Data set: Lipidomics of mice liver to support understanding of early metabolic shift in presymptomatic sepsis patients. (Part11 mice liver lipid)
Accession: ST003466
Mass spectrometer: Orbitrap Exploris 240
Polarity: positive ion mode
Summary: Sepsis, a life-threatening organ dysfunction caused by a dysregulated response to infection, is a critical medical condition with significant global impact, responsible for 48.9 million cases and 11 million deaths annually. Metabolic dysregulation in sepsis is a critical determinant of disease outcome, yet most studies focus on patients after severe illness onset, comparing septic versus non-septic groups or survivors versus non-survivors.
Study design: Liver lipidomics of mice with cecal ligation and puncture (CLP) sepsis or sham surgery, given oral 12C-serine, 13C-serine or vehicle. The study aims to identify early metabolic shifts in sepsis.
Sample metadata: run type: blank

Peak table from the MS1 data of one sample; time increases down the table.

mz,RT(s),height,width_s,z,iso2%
675.508,1174,5.2e4,11,-,-
353.267,1174,4.8e4,16,-,-
937.571,1174,7.1e4,241,-,-
685.204,1174,6.9e4,6,-,-
757.890,1174,5.6e4,6,-,-
793.579,1174,5.2e4,14,-,-
865.528,1174,4.9e4,10,-,-
466.374,1174,4.6e4,11,-,-
673.494,1175,7.1e4,5,-,-
909.555,1175,6.9e4,14,-,-
825.603,1175,6.0e4,5,-,-
1159.356,1175,5.9e4,14,-,-
799.255,1175,4.9e4,4,-,-
372.244,1176,1.5e5,246,-,-
778.584,1176,1.1e5,52,-,-
607.459,1176,1.1e5,58,-,-
735.537,1176,9.9e4,7,-,-
837.622,1176,7.1e4,8,-,-
728.534,1176,6.8e4,7,-,-
492.405,1176,6.6e4,25,-,-
753.217,1176,6.3e4,7,-,-
499.815,1176,6.2e4,5,-,-
784.573,1176,5.8e4,11,-,-
238.099,1176,5.4e4,4,-,-
806.593,1176,1.1e5,19,-,-
1101.315,1176,6.5e4,29,-,-
953.041,1176,6.2e4,27,-,-
876.639,1177,8.0e4,16,-,-
789.079,1177,7.6e4,15,-,-
746.045,1177,6.1e4,5,-,-
785.576,1177,5.7e4,5,-,-
644.462,1177,5.0e4,6,-,-
848.627,1178,6.1e4,20,-,-
798.929,1178,5.7e4,5,-,-
513.322,1178,5.6e4,6,-,-
651.866,1178,5.1e4,8,-,-
372.102,1178,4.7e4,6,-,-
565.567,1179,4.7e4,4,-,-
830.610,1180,7.4e4,9,-,-
855.970,1180,7.3e4,60,-,-
463.130,1180,6.4e4,25,-,-
529.414,1180,5.1e4,6,-,-
584.358,1180,4.9e4,10,-,-
981.598,1180,4.7e4,11,-,-
385.179,1180,4.6e4,10,-,-
557.445,1180,6.6e4,130,-,-
763.560,1180,6.2e4,6,-,-
576.535,1180,5.4e4,22,-,-
765.060,1180,5.3e4,7,-,-
833.607,1180,5.3e4,5,-,-
1034.678,1181,1.4e5,270,-,-
1042.770,1181,8.3e4,7,-,-
682.514,1181,7.9e4,28,-,-
813.598,1181,6.0e4,4,-,-
475.414,1181,5.7e4,9,-,-
521.830,1181,5.5e4,12,-,-
861.631,1181,5.4e4,6,-,-
464.431,1181,5.1e4,9,-,-
767.562,1181,1.1e5,18,2,-
819.597,1181,6.1e4,8,-,-
760.551,1182,9.6e4,19,-,-
914.348,1182,7.7e4,12,3,-
1034.822,1182,7.7e4,16,-,-
658.478,1182,7.0e4,18,-,-
972.721,1182,6.4e4,13,-,-
427.847,1182,5.1e4,15,-,-
926.687,1183,1.2e5,130,-,-
672.491,1183,8.4e4,47,-,-
285.154,1183,6.5e4,18,-,-
614.818,1183,6.0e4,11,-,-
536.166,1183,5.9e4,79,-,-
615.454,1183,5.7e4,5,-,-
298.347,1183,5.7e4,34,-,-
277.910,1183,1.6e5,176,-,-
832.607,1183,6.9e4,7,-,-
792.585,1183,6.9e4,5,-,-
718.531,1183,6.3e4,11,-,-
585.109,1183,6.3e4,7,-,-
273.167,1183,5.8e4,36,-,-
559.425,1183,5.0e4,18,-,-
500.380,1183,4.7e4,7,-,-
220.003,1184,6.4e4,60,-,-
834.617,1184,6.2e4,12,-,-
787.076,1184,6.1e4,5,-,-
744.549,1184,4.9e4,5,-,-
573.359,1185,6.4e4,29,-,-
490.870,1185,5.8e4,10,-,-
251.047,1185,5.3e4,12,-,-
329.005,1185,5.1e4,13,-,-
791.588,1185,9.6e4,39,-,-
690.499,1185,9.5e4,137,-,-
820.602,1185,7.0e4,15,-,-
608.386,1185,5.6e4,16,-,-
565.855,1185,5.5e4,5,-,-
755.554,1186,7.9e4,12,-,-
731.038,1186,7.0e4,6,-,-
1021.701,1186,5.0e4,16,-,-
779.577,1187,1.1e5,10,-,-
847.618,1187,7.9e4,58,-,-
601.374,1187,5.1e4,9,-,-
738.044,1187,4.9e4,5,-,-
956.708,1187,8.5e4,5,-,-
801.587,1187,7.1e4,13,-,-
238.099,1187,4.6e4,20,-,-
403.353,1188,9.5e4,179,-,-
464.431,1188,6.7e4,9,-,-
748.215,1188,6.1e4,7,-,-
673.414,1188,4.8e4,10,-,-
876.638,1189,8.3e4,18,-,-
965.714,1189,8.0e4,10,-,-
768.563,1189,6.4e4,5,-,-
584.359,1189,5.7e4,7,-,-
557.348,1189,5.6e4,4,-,-
972.388,1189,5.5e4,10,-,-
672.527,1189,4.8e4,11,-,-
796.581,1189,8.8e4,8,1,-
513.322,1189,8.0e4,47,-,-
688.520,1189,7.1e4,22,-,-
535.335,1189,6.1e4,18,-,-
953.582,1189,6.0e4,15,-,-
614.818,1189,5.6e4,47,-,-
775.565,1190,8.4e4,37,-,-
710.521,1190,7.3e4,16,-,-
1014.752,1190,7.3e4,26,-,-
695.518,1190,7.3e4,24,-,-
895.662,1190,7.0e4,9,-,-
1042.771,1190,6.9e4,5,-,-
603.452,1190,6.6e4,13,-,-
735.538,1190,6.4e4,12,-,-
1041.635,1190,5.6e4,5,-,-
559.425,1190,5.6e4,3,-,-
690.269,1190,5.4e4,6,-,-
803.590,1191,1.4e5,7,-,-
784.574,1191,7.7e4,9,-,-
793.579,1191,6.4e4,8,-,-
1076.764,1191,5.5e4,9,-,-
363.310,1191,5.5e4,8,-,-
1158.852,1191,5.3e4,11,-,-
498.452,1191,5.2e4,16,-,-
516.374,1191,5.2e4,11,-,-
595.372,1191,5.1e4,7,-,-
1101.815,1191,4.9e4,12,-,-
798.262,1191,1.5e5,48,-,-
436.400,1191,6.8e4,138,-,-
342.869,1191,4.7e4,7,-,-
643.150,1192,1.2e5,6,-,-
305.303,1192,7.3e4,59,-,-
631.393,1192,6.8e4,10,-,-
573.440,1192,6.7e4,10,-,-
1024.621,1192,6.3e4,49,-,-
521.830,1192,5.5e4,7,-,-
1008.730,1192,5.1e4,5,-,-
788.579,1193,1.1e5,11,-,-
259.916,1193,5.3e4,11,-,-
651.866,1193,5.2e4,9,-,-
670.242,1193,6.4e4,35,-,-
759.672,1193,5.6e4,10,-,-
490.870,1193,5.6e4,33,-,-
1091.744,1193,5.6e4,5,-,-
500.379,1193,5.1e4,5,-,-
615.453,1193,4.9e4,3,-,-
719.534,1194,1.0e5,10,-,-
623.803,1194,9.9e4,109,-,-
818.595,1194,9.0e4,15,-,-
494.442,1194,6.8e4,95,-,-
740.886,1194,6.4e4,6,-,-
953.375,1194,6.1e4,7,-,-
803.919,1194,5.2e4,5,-,-
705.521,1194,4.9e4,5,-,-
676.007,1194,4.7e4,6,-,-
701.192,1195,1.1e5,30,-,-
895.000,1195,9.5e4,41,-,-
895.334,1195,6.9e4,5,-,-
685.205,1195,6.0e4,31,-,-
682.806,1195,5.6e4,7,-,-
838.613,1195,5.0e4,5,-,-
818.276,1195,9.9e4,39,-,-
714.526,1195,8.3e4,15,-,-
412.853,1195,6.5e4,47,-,-
607.959,1195,5.9e4,5,-,-
699.515,1195,5.6e4,11,-,-
836.622,1196,7.6e4,41,-,-
728.533,1196,7.5e4,10,-,-
447.346,1196,7.1e4,179,-,-
767.065,1196,6.7e4,8,-,-
311.929,1196,6.6e4,113,-,-
492.405,1196,6.0e4,33,-,-
979.764,1196,5.6e4,12,-,-
770.567,1197,8.4e4,4,-,-
779.579,1197,6.6e4,12,-,-
768.563,1197,6.1e4,7,-,-
1159.355,1197,5.1e4,9,-,-
792.087,1197,5.0e4,5,-,-
776.473,1197,7.6e4,89,-,-
876.531,1197,7.0e4,90,-,-
735.539,1198,1.2e5,8,-,-
765.574,1198,1.1e5,78,-,-
1072.295,1198,8.9e4,57,-,-
753.565,1198,8.7e4,5,-,-
956.709,1198,8.3e4,40,-,-
675.507,1198,6.9e4,8,-,-
229.180,1198,6.8e4,18,-,-
557.349,1198,6.7e4,20,-,-
425.364,1198,6.2e4,8,-,-
1030.430,1198,5.3e4,5,-,-
297.204,1198,4.7e4,8,-,-
604.791,1199,1.1e5,36,-,-
762.560,1199,8.5e4,26,1,-
301.141,1199,8.1e4,137,-,-
413.266,1199,6.5e4,20,-,-
565.567,1199,5.7e4,15,-,-
855.971,1199,5.2e4,5,-,-
408.919,1199,4.8e4,21,-,-
914.678,1199,9.4e4,24,-,-
491.309,1199,6.8e4,22,-,-
585.109,1199,6.2e4,20,-,-
732.447,1199,4.8e4,11,-,-
777.575,1200,1.0e5,53,-,-
1040.632,1200,7.0e4,43,-,-
494.442,1200,5.8e4,6,-,-
672.527,1200,5.7e4,8,-,-
719.536,1200,5.1e4,9,-,-
601.472,1200,4.8e4,12,-,-
535.335,1201,6.8e4,22,-,-
965.714,1201,6.7e4,9,-,-
731.037,1201,5.4e4,7,-,-
801.587,1201,7.2e4,24,-,-
798.928,1201,6.8e4,20,-,-
775.065,1201,6.6e4,6,-,-
329.005,1201,6.4e4,33,-,-
833.605,1201,6.2e4,24,-,-
251.047,1201,6.1e4,14,-,-
565.855,1201,5.6e4,11,-,-
1072.791,1201,5.6e4,6,-,-
934.683,1201,5.3e4,10,-,-
299.062,1201,5.2e4,9,-,-
514.875,1201,5.2e4,7,-,-
927.688,1202,9.3e4,40,-,-
933.693,1202,8.7e4,25,-,-
806.591,1202,7.2e4,14,-,-
551.345,1202,6.9e4,19,-,-
279.159,1202,6.9e4,105,-,-
285.154,1202,6.1e4,50,-,-
584.358,1202,4.9e4,6,-,-
514.395,1203,1.4e5,330,-,-
769.564,1203,7.9e4,6,-,-
740.883,1203,7.5e4,13,-,-
799.251,1203,5.2e4,9,-,-
1014.252,1203,9.3e4,147,-,-
808.592,1203,8.9e4,5,-,-
762.821,1203,8.0e4,13,-,-
972.720,1203,6.4e4,7,-,-
1048.802,1203,6.4e4,32,-,-
576.535,1203,5.3e4,5,-,-
757.889,1204,6.2e4,10,-,-
755.221,1204,6.0e4,5,-,-
665.460,1204,6.0e4,20,-,-
792.582,1204,5.9e4,5,-,-
1076.763,1204,5.0e4,5,-,-
734.529,1204,5.0e4,5,-,-
534.283,1204,4.9e4,9,-,-
745.456,1204,4.8e4,7,-,-
753.063,1205,1.8e5,8,-,-
738.044,1205,9.8e4,6,-,-
770.563,1205,6.1e4,4,-,-
756.556,1205,5.2e4,9,-,-
585.443,1205,9.8e4,13,-,-
477.302,1205,5.8e4,13,-,-
705.520,1205,4.7e4,5,-,-
1043.273,1206,1.0e5,28,-,-
780.572,1206,8.7e4,9,-,-
607.959,1206,6.9e4,15,-,-
770.850,1206,6.4e4,14,-,-
953.041,1206,5.7e4,12,3,-
1091.743,1206,5.3e4,7,-,-
369.888,1206,4.9e4,11,-,-
861.631,1206,8.6e4,18,-,-
1063.784,1206,5.1e4,23,-,-
794.582,1207,9.6e4,35,-,-
837.620,1207,8.2e4,24,-,-
746.560,1207,7.2e4,8,-,-
1129.833,1207,6.1e4,7,1,-
765.061,1207,6.0e4,5,-,-
513.843,1207,5.5e4,20,-,-
675.759,1208,6.1e4,5,-,-
309.227,1208,5.1e4,12,-,-
748.050,1208,4.9e4,5,-,-
777.234,1208,9.3e4,32,-,-
895.334,1208,8.4e4,32,-,-
339.345,1208,7.1e4,51,-,-
673.414,1208,5.4e4,7,-,-
730.872,1208,5.3e4,3,-,-
603.453,1208,4.8e4,8,-,-
760.551,1209,1.0e5,12,-,-
554.427,1209,8.0e4,84,-,-
1042.771,1209,6.8e4,20,-,-
675.507,1209,6.4e4,3,-,-
964.782,1209,6.4e4,16,-,-
469.296,1209,5.8e4,28,-,-
894.663,1210,7.7e4,25,-,-
656.494,1210,6.2e4,91,-,-
1021.701,1210,5.7e4,21,-,-
697.940,1210,5.3e4,4,-,-
717.522,1210,5.3e4,10,-,-
701.599,1210,5.1e4,15,-,-
259.916,1210,4.8e4,28,-,-
385.179,1210,4.7e4,12,-,-
732.547,1210,1.2e5,116,-,-
777.574,1210,8.6e4,5,-,-
751.556,1210,8.4e4,69,-,-
875.986,1210,6.7e4,24,-,-
759.673,1210,6.1e4,11,-,-
573.359,1210,5.9e4,19,-,-
741.546,1210,4.8e4,5,-,-
568.348,1210,4.7e4,9,-,-
786.576,1211,6.9e4,13,-,-
682.514,1211,6.9e4,12,-,-
500.379,1211,5.3e4,3,-,-
846.622,1211,5.2e4,7,-,-
875.318,1212,7.1e4,18,-,-
494.442,1212,6.3e4,42,-,-
322.210,1212,5.6e4,45,-,-
1010.746,1212,5.6e4,13,-,-
792.575,1212,5.0e4,4,-,-
267.132,1212,4.8e4,9,-,-
320.961,1212,4.6e4,3,-,-
587.868,1212,7.0e4,32,-,-
529.414,1212,5.6e4,17,-,-
413.266,1212,5.4e4,8,-,-
762.563,1213,9.3e4,11,-,-
636.980,1213,9.2e4,189,-,-
760.057,1213,8.1e4,13,-,-
478.844,1213,7.2e4,76,-,-
497.424,1213,6.4e4,52,-,-
934.683,1213,6.4e4,4,-,-
363.311,1213,5.8e4,13,-,-
792.086,1213,5.7e4,7,-,-
830.610,1213,5.5e4,9,-,-
1159.356,1213,5.3e4,10,-,-
673.494,1214,7.4e4,25,-,-
767.562,1214,7.2e4,16,-,-
553.408,1214,9.5e4,254,-,-
996.604,1214,7.0e4,40,-,-
769.897,1214,6.7e4,7,-,-
672.526,1214,6.3e4,13,-,-
651.866,1214,5.3e4,11,-,-
710.520,1215,9.7e4,13,-,-
934.028,1215,9.6e4,16,-,-
427.267,1215,8.5e4,140,-,-
1130.335,1215,7.8e4,33,-,-
513.419,1215,7.7e4,276,-,-
719.535,1215,7.6e4,5,-,-
746.561,1215,7.3e4,18,-,-
1076.767,1215,6.6e4,9,-,-
979.764,1215,6.0e4,5,-,-
798.928,1215,5.9e4,5,-,-
298.347,1215,5.5e4,7,-,-
354.895,1215,5.2e4,12,-,-
920.557,1215,5.2e4,10,-,-
718.531,1216,7.2e4,5,-,-
719.289,1216,6.1e4,11,-,-
470.369,1216,1.5e5,456,-,-
757.555,1216,1.0e5,27,-,-
732.446,1216,5.4e4,6,-,-
749.548,1217,1.0e5,38,-,-
820.602,1217,7.3e4,33,-,-
767.064,1217,6.4e4,17,-,-
637.305,1217,6.0e4,8,-,-
553.459,1217,6.0e4,100,-,-
1129.832,1217,5.5e4,3,-,-
480.426,1217,5.1e4,11,-,-
788.577,1218,8.9e4,13,-,-
691.506,1218,8.8e4,20,-,-
726.534,1218,8.0e4,5,-,-
659.480,1218,6.9e4,7,-,-
833.605,1218,6.6e4,6,-,-
521.830,1218,6.4e4,18,-,-
906.667,1218,4.9e4,5,-,-
759.567,1218,1.9e5,5,-,-
818.593,1218,9.8e4,42,-,-
755.553,1218,9.4e4,14,-,-
794.581,1218,7.7e4,8,-,-
735.537,1218,7.7e4,10,-,-
821.601,1218,7.5e4,4,-,-
541.451,1218,6.8e4,28,-,-
425.364,1218,6.3e4,32,-,-
953.042,1218,6.2e4,14,3,-
1072.793,1218,5.7e4,7,-,-
573.441,1218,5.7e4,16,-,-
780.572,1218,5.4e4,6,-,-
796.085,1218,5.0e4,5,-,-
914.679,1219,7.1e4,9,-,-
786.576,1219,6.9e4,11,-,-
607.959,1219,6.0e4,6,-,-
772.233,1219,5.1e4,5,-,-
520.395,1219,4.8e4,15,-,-
705.520,1220,8.6e4,27,-,-
991.734,1220,7.0e4,26,-,-
676.009,1220,6.8e4,7,-,-
549.918,1220,6.0e4,9,-,-
